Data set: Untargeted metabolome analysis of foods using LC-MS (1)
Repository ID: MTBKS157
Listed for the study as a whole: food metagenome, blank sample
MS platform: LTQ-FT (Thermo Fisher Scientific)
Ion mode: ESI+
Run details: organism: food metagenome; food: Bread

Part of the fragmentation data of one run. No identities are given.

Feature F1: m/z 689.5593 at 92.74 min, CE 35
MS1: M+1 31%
376.4160 | 2; 441.3331 | 2; 517.2304 | 2; 568.3298 | 4; 573.4702 | 4; 612.4745 | 6; 625.9905 | 3; 629.2071 | 4; 653.2766 | 3; 670.8508 | 3; 671.5375 | 100; 672.2879 | 5

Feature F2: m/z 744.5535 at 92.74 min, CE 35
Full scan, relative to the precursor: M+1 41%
603.5487 | 100; 726.4778 | 3

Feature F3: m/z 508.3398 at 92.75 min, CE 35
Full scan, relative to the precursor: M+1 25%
184.0633 | 16; 490.4377 | 100

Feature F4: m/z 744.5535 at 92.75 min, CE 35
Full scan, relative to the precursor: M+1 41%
256.1864 | 4; 308.3118 | 3; 557.3224 | 4; 603.5967 | 12; 604.6171 | 100; 727.4326 | 2

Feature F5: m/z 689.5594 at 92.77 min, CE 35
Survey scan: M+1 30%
430.7318 | 6; 502.5627 | 9; 517.5693 | 5; 654.0472 | 15; 657.0392 | 5; 671.6671 | 100

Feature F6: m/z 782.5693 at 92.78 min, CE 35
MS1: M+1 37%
355.3063 | 69; 518.4034 | 63; 766.1265 | 100

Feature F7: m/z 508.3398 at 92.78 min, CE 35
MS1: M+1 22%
184.0624 | 20; 490.4171 | 100

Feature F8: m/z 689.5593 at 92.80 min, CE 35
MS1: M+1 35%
347.2717 | 36; 391.0684 | 19; 401.6721 | 6; 433.0313 | 7; 559.7083 | 13; 573.4210 | 19; 612.6500 | 7; 627.5616 | 13; 671.5184 | 100

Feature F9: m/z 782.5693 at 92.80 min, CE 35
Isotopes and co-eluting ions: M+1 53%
227.0399 | 18; 262.1690 | 100; 262.9572 | 10; 500.5557 | 49; 526.5865 | 17; 597.7182 | 32; 601.6084 | 12; 641.6488 | 29; 642.5519 | 10; 693.0064 | 14; 723.4706 | 12; 725.9955 | 12; 763.6650 | 13; 764.4949 | 11

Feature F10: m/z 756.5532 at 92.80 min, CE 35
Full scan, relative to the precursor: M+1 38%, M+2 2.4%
472.0396 | 79; 478.4587 | 64; 496.5488 | 100; 500.2454 | 62; 539.6321 | 31; 574.2646 | 56; 593.0851 | 90; 600.8077 | 41; 602.6301 | 70; 629.7852 | 59; 639.5270 | 74; 656.8700 | 57; 721.6492 | 79; 738.8855 | 93

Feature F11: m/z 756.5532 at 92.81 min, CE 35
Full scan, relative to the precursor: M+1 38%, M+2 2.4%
263.1736 | 5; 441.1049 | 3; 479.1334 | 4; 498.7941 | 6; 501.6026 | 4; 502.7987 | 4; 564.6633 | 4; 603.6264 | 100; 617.6627 | 95; 641.7840 | 2; 658.5291 | 3; 663.4348 | 3; 739.9109 | 4

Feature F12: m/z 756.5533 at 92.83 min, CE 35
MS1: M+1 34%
262.2659 | 38; 470.9352 | 34; 478.7085 | 21; 496.3984 | 81; 500.2596 | 41; 506.4565 | 25; 541.3734 | 42; 552.3347 | 15; 600.8397 | 20; 612.8374 | 40; 614.4818 | 100; 615.5629 | 60; 690.4987 | 15; 738.6535 | 23

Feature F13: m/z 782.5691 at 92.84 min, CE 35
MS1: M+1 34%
243.9733 | 37; 262.1662 | 71; 263.3128 | 45; 336.2444 | 24; 500.0945 | 41; 504.4011 | 43; 518.4498 | 39; 520.1886 | 35; 522.4323 | 36; 607.6374 | 37; 674.3216 | 21; 725.6231 | 37; 746.8925 | 46; 764.5441 | 100

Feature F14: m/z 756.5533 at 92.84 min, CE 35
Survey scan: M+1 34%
262.0818 | 43; 422.0698 | 100; 574.4023 | 23; 622.8701 | 45; 721.3845 | 41

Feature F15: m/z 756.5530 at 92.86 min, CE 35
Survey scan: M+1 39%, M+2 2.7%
261.9907 | 28; 496.4086 | 33; 500.6111 | 12; 518.3043 | 37; 545.8535 | 13; 614.4751 | 100; 615.3621 | 66; 655.4865 | 22; 656.6865 | 12; 658.0823 | 10; 712.5060 | 14; 713.5744 | 10; 727.1099 | 18; 739.5956 | 15

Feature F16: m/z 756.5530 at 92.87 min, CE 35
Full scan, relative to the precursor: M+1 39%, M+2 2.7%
206.2430 | 23; 263.0739 | 36; 478.5246 | 42; 500.1704 | 100; 501.4918 | 25; 529.2058 | 31; 550.5596 | 34; 583.0981 | 23; 623.8603 | 33; 657.2635 | 24; 659.9276 | 27; 668.3096 | 32; 713.2973 | 31; 739.5113 | 59

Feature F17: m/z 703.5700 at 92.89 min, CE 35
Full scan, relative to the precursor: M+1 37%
364.3871 | 14; 447.2723 | 4; 561.5541 | 4; 577.4175 | 2; 616.6596 | 2; 626.5448 | 12; 644.7305 | 3; 685.5030 | 100

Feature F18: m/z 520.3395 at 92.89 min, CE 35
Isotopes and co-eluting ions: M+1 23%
184.0687 | 18; 502.3889 | 100

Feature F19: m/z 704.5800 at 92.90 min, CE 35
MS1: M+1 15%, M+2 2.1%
443.5376 | 2; 555.5020 | 3; 562.6113 | 2; 563.7485 | 10; 604.4171 | 2; 626.4802 | 11; 627.2484 | 7; 661.4450 | 3; 685.4401 | 100; 686.5735 | 44

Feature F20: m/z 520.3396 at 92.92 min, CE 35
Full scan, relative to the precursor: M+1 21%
184.0369 | 14; 502.4102 | 100

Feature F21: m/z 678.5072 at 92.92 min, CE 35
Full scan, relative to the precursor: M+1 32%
246.9073 | 9; 324.0487 | 12; 365.3784 | 9; 478.2588 | 10; 493.4136 | 11; 496.3914 | 26; 534.1086 | 9; 537.4365 | 24; 590.7700 | 13; 613.7053 | 17; 643.4155 | 16; 659.7143 | 23; 660.5618 | 29; 661.4948 | 100

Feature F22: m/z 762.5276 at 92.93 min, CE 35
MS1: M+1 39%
425.9812 | 2; 577.0150 | 11; 577.6190 | 100; 621.4622 | 3; 675.6903 | 2; 743.6342 | 2; 745.7610 | 4

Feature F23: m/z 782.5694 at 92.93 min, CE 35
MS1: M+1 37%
262.1654 | 57; 340.3128 | 30; 401.0310 | 70; 452.1642 | 55; 504.3881 | 78; 507.8228 | 33; 520.7187 | 54; 563.4590 | 71; 577.3771 | 33; 587.3338 | 53; 619.9029 | 35; 642.8968 | 37; 725.7421 | 85; 765.5690 | 100

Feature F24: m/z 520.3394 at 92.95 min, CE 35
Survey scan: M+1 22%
184.1029 | 19; 502.4244 | 100

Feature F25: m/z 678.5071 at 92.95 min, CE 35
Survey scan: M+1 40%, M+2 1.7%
197.1756 | 56; 336.3906 | 100; 422.4050 | 28; 439.2296 | 45; 511.5593 | 58; 515.0667 | 36; 550.9443 | 75; 629.4266 | 58; 661.2018 | 82

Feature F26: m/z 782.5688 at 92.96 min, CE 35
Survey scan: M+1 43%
262.1771 | 46; 262.9456 | 44; 463.3593 | 28; 488.6920 | 95; 501.3768 | 100; 516.4683 | 21; 519.3053 | 43; 522.4213 | 66; 601.8286 | 14; 642.5302 | 68; 658.3094 | 92; 724.5287 | 27; 731.8457 | 16; 765.9520 | 22

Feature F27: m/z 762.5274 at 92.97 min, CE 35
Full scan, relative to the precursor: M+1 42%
374.4427 | 3; 577.4800 | 100; 695.2986 | 2

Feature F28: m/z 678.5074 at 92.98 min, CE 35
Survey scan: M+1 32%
355.6649 | 28; 411.5001 | 23; 422.4513 | 28; 425.3755 | 25; 498.4482 | 29; 552.6245 | 51; 577.8203 | 34; 582.5822 | 24; 597.5833 | 38; 617.3875 | 34; 642.5530 | 27; 659.4664 | 100; 660.7147 | 62; 661.5653 | 25

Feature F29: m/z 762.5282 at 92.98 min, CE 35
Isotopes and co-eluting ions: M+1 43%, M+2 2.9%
332.3049 | 3; 496.0571 | 3; 543.6924 | 4; 550.1524 | 4; 560.6458 | 2; 577.5974 | 100; 620.5777 | 7; 660.5973 | 3; 708.6804 | 6; 743.7027 | 4; 745.2526 | 24

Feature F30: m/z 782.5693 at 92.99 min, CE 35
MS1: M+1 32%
261.8623 | 33; 264.0900 | 56; 433.3279 | 44; 486.4690 | 59; 502.4830 | 47; 518.2800 | 51; 522.5569 | 55; 568.2194 | 44; 601.4839 | 49; 642.4673 | 68; 663.4559 | 45; 669.5681 | 30; 745.2060 | 56; 765.4368 | 100

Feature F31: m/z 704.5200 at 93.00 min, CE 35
235.1064 | 2; 340.3195 | 3; 421.8226 | 3; 446.9678 | 3; 522.4589 | 4; 561.6356 | 3; 606.8166 | 3; 626.4281 | 3; 627.2319 | 2; 685.4383 | 100; 686.4864 | 24

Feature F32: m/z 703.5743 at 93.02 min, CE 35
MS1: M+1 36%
279.2829 | 7; 308.2441 | 8; 309.2459 | 4; 449.4255 | 5; 503.5532 | 4; 507.2816 | 5; 513.1911 | 4; 563.5742 | 42; 564.5161 | 17; 585.5560 | 4; 635.2026 | 4; 686.5385 | 100; 687.6923 | 33; 695.7817 | 9

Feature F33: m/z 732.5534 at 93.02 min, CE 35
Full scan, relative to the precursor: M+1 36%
577.5150 | 3; 591.5809 | 100

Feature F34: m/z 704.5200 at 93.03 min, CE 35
364.8699 | 3; 563.4645 | 5; 626.8283 | 2; 685.5509 | 100; 686.6486 | 13

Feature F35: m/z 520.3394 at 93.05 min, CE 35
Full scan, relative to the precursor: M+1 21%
184.0774 | 24; 185.0500 | 2; 502.4521 | 75; 503.4290 | 100

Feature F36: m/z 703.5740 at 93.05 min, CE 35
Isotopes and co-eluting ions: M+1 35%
305.8616 | 5; 413.0607 | 6; 467.3481 | 5; 494.4117 | 6; 521.6430 | 6; 547.4880 | 4; 563.4864 | 43; 564.3961 | 36; 564.9996 | 5; 627.4133 | 13; 661.3060 | 13; 667.5076 | 12; 686.5098 | 100; 687.5077 | 39

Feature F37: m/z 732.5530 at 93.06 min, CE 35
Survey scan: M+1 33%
577.6710 | 5; 591.5144 | 100

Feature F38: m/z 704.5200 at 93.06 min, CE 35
266.1719 | 3; 407.4144 | 2; 562.4584 | 3; 563.4958 | 9; 623.2271 | 3; 626.4796 | 7; 653.1735 | 3; 685.4655 | 100; 686.6445 | 27; 701.1969 | 4

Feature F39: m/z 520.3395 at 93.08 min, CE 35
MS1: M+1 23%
184.0608 | 23; 502.3979 | 100; 503.4129 | 63

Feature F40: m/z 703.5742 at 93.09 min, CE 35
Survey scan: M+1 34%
221.0874 | 3; 397.1786 | 3; 495.2873 | 3; 543.2190 | 9; 563.4133 | 5; 564.0549 | 23; 564.6624 | 28; 604.7420 | 5; 627.7078 | 2; 673.6769 | 2; 686.5607 | 100; 687.7232 | 29

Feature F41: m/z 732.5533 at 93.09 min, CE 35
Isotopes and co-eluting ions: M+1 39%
577.4252 | 2; 591.5030 | 100

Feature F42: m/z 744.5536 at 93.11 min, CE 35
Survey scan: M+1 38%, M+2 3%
603.5338 | 100

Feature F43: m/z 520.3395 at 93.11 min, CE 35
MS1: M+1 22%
184.0998 | 26; 185.1273 | 9; 502.4644 | 92; 503.5036 | 100

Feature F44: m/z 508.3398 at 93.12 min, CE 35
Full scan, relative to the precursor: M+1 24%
184.0566 | 19; 490.3579 | 100

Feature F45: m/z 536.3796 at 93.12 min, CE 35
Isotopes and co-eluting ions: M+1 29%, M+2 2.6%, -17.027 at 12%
339.2986 | 17; 357.1620 | 100; 501.1854 | 9; 504.9160 | 3; 517.6091 | 10; 518.5543 | 41; 519.3387 | 4

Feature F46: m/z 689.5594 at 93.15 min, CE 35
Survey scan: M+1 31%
195.1633 | 8; 278.8808 | 12; 353.3525 | 7; 376.3260 | 7; 416.4210 | 6; 502.3239 | 3; 523.6824 | 9; 544.3864 | 5; 582.0007 | 7; 609.5897 | 9; 654.3965 | 5; 670.5521 | 13; 671.4977 | 100; 672.3029 | 3

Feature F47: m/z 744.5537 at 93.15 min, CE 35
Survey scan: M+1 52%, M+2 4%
603.6046 | 100

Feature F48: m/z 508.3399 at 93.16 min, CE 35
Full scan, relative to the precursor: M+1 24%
184.0731 | 18; 490.3795 | 100

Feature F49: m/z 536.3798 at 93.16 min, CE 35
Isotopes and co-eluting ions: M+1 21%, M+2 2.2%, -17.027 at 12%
339.3851 | 22; 357.2156 | 100; 501.3915 | 6; 517.8312 | 10; 518.7040 | 44; 527.5696 | 4

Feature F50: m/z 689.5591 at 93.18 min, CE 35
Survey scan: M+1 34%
243.2728 | 6; 335.2847 | 5; 376.3246 | 9; 400.2659 | 4; 503.5427 | 4; 527.5769 | 3; 541.6160 | 5; 558.4899 | 4; 563.3423 | 4; 568.3622 | 4; 601.5043 | 4; 653.7563 | 6; 671.1360 | 45; 671.7443 | 100

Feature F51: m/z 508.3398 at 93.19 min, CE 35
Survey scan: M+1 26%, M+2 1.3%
184.0189 | 11; 490.3987 | 100

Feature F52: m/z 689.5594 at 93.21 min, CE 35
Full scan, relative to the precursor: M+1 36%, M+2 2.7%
221.2824 | 3; 293.1567 | 3; 353.3893 | 3; 377.4421 | 9; 380.8676 | 4; 407.1618 | 8; 494.1207 | 6; 567.5293 | 4; 612.4749 | 8; 629.4886 | 3; 640.3148 | 6; 653.4501 | 7; 671.5305 | 100

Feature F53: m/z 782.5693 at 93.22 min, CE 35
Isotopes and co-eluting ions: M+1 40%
261.9719 | 100; 486.6791 | 19; 500.4280 | 32; 518.2035 | 8; 522.5282 | 12; 564.2584 | 7; 596.4396 | 6; 641.4892 | 16; 664.2548 | 12; 739.4794 | 13; 745.8481 | 8; 749.6599 | 7; 764.3125 | 25; 773.0540 | 8

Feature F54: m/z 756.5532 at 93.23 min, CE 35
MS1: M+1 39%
244.0368 | 46; 261.9405 | 90; 337.2629 | 97; 413.2039 | 35; 496.2183 | 78; 500.9253 | 100; 501.8013 | 48; 520.5038 | 39; 546.6762 | 82; 614.6375 | 40; 616.5003 | 42; 679.3116 | 48; 727.2212 | 87; 739.4314 | 94

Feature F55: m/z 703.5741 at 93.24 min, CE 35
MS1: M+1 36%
563.6019 | 5; 615.6835 | 2; 627.6823 | 3; 661.0562 | 4; 685.4514 | 100; 686.5611 | 31

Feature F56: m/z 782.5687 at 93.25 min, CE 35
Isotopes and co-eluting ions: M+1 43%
262.0201 | 100; 337.4142 | 28; 351.7463 | 11; 379.3073 | 8; 504.7646 | 45; 520.4985 | 33; 552.9431 | 15; 595.8023 | 18; 640.9201 | 35; 710.5807 | 30; 764.3081 | 30; 772.0759 | 9

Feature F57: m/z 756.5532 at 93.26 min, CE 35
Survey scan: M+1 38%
262.1974 | 100; 289.1700 | 15; 478.3129 | 43; 495.1029 | 36; 503.1939 | 26; 506.4546 | 20; 530.1260 | 15; 551.6129 | 32; 591.8950 | 43; 615.8572 | 12; 616.7800 | 13; 639.6138 | 12; 721.1930 | 35; 725.2756 | 13

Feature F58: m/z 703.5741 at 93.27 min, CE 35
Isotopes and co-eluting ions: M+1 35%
364.3051 | 2; 365.3113 | 5; 476.5677 | 4; 520.4702 | 2; 563.5888 | 13; 626.3235 | 5; 627.5023 | 5; 685.5030 | 100; 686.5214 | 45

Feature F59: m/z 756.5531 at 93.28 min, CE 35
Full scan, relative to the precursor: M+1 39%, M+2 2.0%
262.0141 | 24; 369.1694 | 20; 494.2300 | 24; 496.2248 | 13; 518.5019 | 21; 565.4307 | 11; 573.5893 | 15; 576.0633 | 14; 614.6335 | 100; 615.6593 | 51; 679.8935 | 15; 697.3983 | 15; 726.4539 | 13; 738.6168 | 12

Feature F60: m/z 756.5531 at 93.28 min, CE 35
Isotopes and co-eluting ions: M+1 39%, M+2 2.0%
470.9700 | 45; 497.5124 | 48; 500.5072 | 74; 506.0566 | 57; 538.4180 | 34; 545.3137 | 34; 576.3766 | 80; 583.1132 | 57; 595.1179 | 33; 690.4634 | 46; 708.4996 | 52; 721.8257 | 42; 725.4136 | 100; 739.5319 | 98

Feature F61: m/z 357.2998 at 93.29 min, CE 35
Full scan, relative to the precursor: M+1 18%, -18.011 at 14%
148.9931 | 3; 247.2076 | 20; 265.1556 | 88; 283.1331 | 47; 339.3547 | 100

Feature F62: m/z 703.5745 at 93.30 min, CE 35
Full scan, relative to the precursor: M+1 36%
562.5341 | 2; 563.5006 | 4; 626.3566 | 13; 685.4647 | 100; 686.5579 | 21

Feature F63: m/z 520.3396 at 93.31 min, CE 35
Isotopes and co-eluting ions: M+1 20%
184.0924 | 18; 502.4177 | 100

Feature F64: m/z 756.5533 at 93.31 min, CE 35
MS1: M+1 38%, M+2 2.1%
262.2305 | 15; 490.7004 | 8; 496.3461 | 14; 500.7058 | 10; 502.4539 | 9; 568.7194 | 9; 575.6518 | 16; 614.3744 | 100; 615.4146 | 22; 647.7667 | 9; 713.5914 | 17; 737.0795 | 9; 738.1464 | 12; 739.7563 | 14

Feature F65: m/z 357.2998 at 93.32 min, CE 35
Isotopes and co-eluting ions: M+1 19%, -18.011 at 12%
247.1642 | 26; 265.3194 | 82; 283.1886 | 65; 339.3690 | 100

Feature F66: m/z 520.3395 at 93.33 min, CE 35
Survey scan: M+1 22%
184.0059 | 19; 385.3229 | 3; 502.3712 | 100

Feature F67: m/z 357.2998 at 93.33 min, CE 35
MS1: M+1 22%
163.1567 | 2; 165.1427 | 2; 247.2167 | 26; 265.2041 | 94; 283.1716 | 60; 339.3958 | 100

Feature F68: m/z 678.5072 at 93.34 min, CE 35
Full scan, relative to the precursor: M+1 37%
264.8125 | 22; 348.3440 | 10; 405.4002 | 34; 422.2345 | 10; 440.2596 | 9; 496.4243 | 16; 551.5204 | 9; 573.5226 | 17; 607.4637 | 23; 616.9888 | 10; 618.2551 | 26; 659.3773 | 12; 660.4315 | 42; 661.4659 | 100

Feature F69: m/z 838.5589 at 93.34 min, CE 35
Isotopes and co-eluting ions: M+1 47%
369.3405 | 2; 653.5770 | 100; 740.7689 | 3

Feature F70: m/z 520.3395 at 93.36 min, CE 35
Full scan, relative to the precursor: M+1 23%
184.0387 | 16; 385.3606 | 5; 502.4176 | 100

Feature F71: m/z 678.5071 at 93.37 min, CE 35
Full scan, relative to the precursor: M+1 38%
211.1485 | 22; 308.9789 | 22; 335.2043 | 28; 437.7943 | 27; 493.3420 | 17; 537.3748 | 68; 566.6800 | 45; 573.4464 | 32; 613.6575 | 26; 616.1512 | 29; 642.3699 | 25; 659.6275 | 22; 660.5647 | 100; 661.3508 | 44

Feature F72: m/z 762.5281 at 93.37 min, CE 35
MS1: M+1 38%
313.3682 | 2; 343.2125 | 7; 445.1064 | 3; 481.3286 | 4; 498.1276 | 2; 577.6171 | 100; 674.4810 | 2; 700.4373 | 2; 744.5848 | 3; 745.2062 | 12; 745.8309 | 4

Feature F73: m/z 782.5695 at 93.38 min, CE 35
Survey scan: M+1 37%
262.0224 | 14; 264.1314 | 17; 333.0924 | 76; 387.2405 | 14; 463.5590 | 15; 500.4858 | 19; 504.4006 | 40; 518.4302 | 25; 519.6216 | 25; 520.3170 | 41; 542.3156 | 14; 595.7540 | 100; 725.4675 | 14; 765.0565 | 28

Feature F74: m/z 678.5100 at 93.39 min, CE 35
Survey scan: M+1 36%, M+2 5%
365.4509 | 17; 474.4875 | 6; 493.4578 | 12; 519.8226 | 7; 574.4040 | 6; 611.2175 | 7; 618.5524 | 8; 629.2194 | 7; 630.4097 | 14; 634.3219 | 10; 642.5648 | 8; 659.6064 | 21; 660.7903 | 29; 661.4042 | 100

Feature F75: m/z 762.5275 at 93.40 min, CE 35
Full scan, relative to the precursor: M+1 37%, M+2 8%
577.5339 | 100; 745.2296 | 5

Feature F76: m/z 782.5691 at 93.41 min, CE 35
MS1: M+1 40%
262.3203 | 15; 262.9283 | 13; 347.3097 | 24; 500.4398 | 46; 525.2117 | 29; 611.6331 | 23; 625.5952 | 14; 680.8671 | 19; 690.4249 | 29; 728.8105 | 16; 729.4290 | 32; 747.0872 | 17; 765.5416 | 100

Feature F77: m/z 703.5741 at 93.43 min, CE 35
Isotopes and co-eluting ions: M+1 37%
450.4356 | 13; 563.4512 | 40; 564.6474 | 11; 627.4604 | 5; 661.7979 | 11; 686.5950 | 100; 687.6000 | 55; 688.3823 | 12

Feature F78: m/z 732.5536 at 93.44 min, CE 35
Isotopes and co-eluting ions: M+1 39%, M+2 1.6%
577.4789 | 3; 591.6008 | 100

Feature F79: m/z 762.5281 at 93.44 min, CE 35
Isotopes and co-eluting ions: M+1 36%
281.8766 | 2; 309.8534 | 3; 375.2736 | 2; 376.1439 | 3; 404.1487 | 6; 414.3701 | 3; 457.4493 | 2; 480.1563 | 3; 569.2418 | 3; 577.6121 | 100; 621.5967 | 4; 724.8234 | 2; 727.5771 | 2; 745.3720 | 11

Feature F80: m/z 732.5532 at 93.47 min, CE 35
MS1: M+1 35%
577.5818 | 2; 591.5226 | 100

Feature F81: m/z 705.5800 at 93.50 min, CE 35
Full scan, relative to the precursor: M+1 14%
407.3947 | 25; 441.4227 | 14; 485.4549 | 49; 500.5656 | 23; 529.7350 | 8; 563.3620 | 67; 564.4441 | 48; 585.3082 | 18; 616.5493 | 18; 661.0422 | 20; 685.4432 | 9; 686.6998 | 100; 687.7123 | 52

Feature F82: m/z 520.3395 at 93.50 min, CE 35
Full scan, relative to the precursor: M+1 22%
183.9888 | 19; 185.1209 | 2; 386.3166 | 5; 502.4244 | 100; 503.4060 | 64

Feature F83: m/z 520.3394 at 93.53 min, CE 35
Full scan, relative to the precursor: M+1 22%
184.0120 | 26; 184.9797 | 4; 386.4091 | 13; 502.4301 | 84; 503.4557 | 100

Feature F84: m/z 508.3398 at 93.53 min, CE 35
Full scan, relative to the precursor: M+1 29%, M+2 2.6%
183.9589 | 17; 489.9196 | 9; 490.5454 | 100

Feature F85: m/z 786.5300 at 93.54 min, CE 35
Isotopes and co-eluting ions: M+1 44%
310.9005 | 4; 448.1611 | 3; 601.5525 | 100; 618.2603 | 7

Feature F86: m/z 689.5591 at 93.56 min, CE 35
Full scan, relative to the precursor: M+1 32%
315.3580 | 4; 420.3005 | 2; 488.3856 | 2; 568.1170 | 4; 599.3062 | 5; 612.4179 | 8; 635.5683 | 5; 671.4247 | 100; 672.3183 | 4

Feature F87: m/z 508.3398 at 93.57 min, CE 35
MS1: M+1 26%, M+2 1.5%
184.0995 | 17; 490.3788 | 100

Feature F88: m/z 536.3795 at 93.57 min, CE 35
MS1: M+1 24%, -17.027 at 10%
339.2398 | 9; 347.2660 | 5; 353.3574 | 7; 357.3127 | 100; 383.0891 | 4; 385.3195 | 4; 390.7496 | 6; 405.2095 | 5; 409.1878 | 4; 427.3081 | 7; 437.2049 | 5; 469.4622 | 4; 501.2005 | 12; 518.6125 | 74

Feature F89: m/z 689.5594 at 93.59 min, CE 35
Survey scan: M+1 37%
298.3162 | 3; 377.8090 | 3; 389.2009 | 6; 429.3928 | 4; 445.2573 | 3; 555.1853 | 4; 568.5255 | 3; 601.8883 | 8; 612.6739 | 9; 625.3003 | 3; 654.1529 | 6; 656.2952 | 4; 659.5714 | 4; 671.5583 | 100

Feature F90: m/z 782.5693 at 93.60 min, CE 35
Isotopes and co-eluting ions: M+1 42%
262.1131 | 100; 355.2127 | 8; 394.1921 | 12; 504.6801 | 8; 518.4928 | 25; 520.3789 | 9; 522.6868 | 14; 551.5159 | 9; 599.8387 | 24; 605.6491 | 13; 641.4697 | 27; 724.8430 | 10; 729.3310 | 13; 764.2108 | 19

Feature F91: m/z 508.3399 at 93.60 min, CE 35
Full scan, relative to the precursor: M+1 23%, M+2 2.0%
184.0619 | 23; 473.8401 | 3; 490.4464 | 100
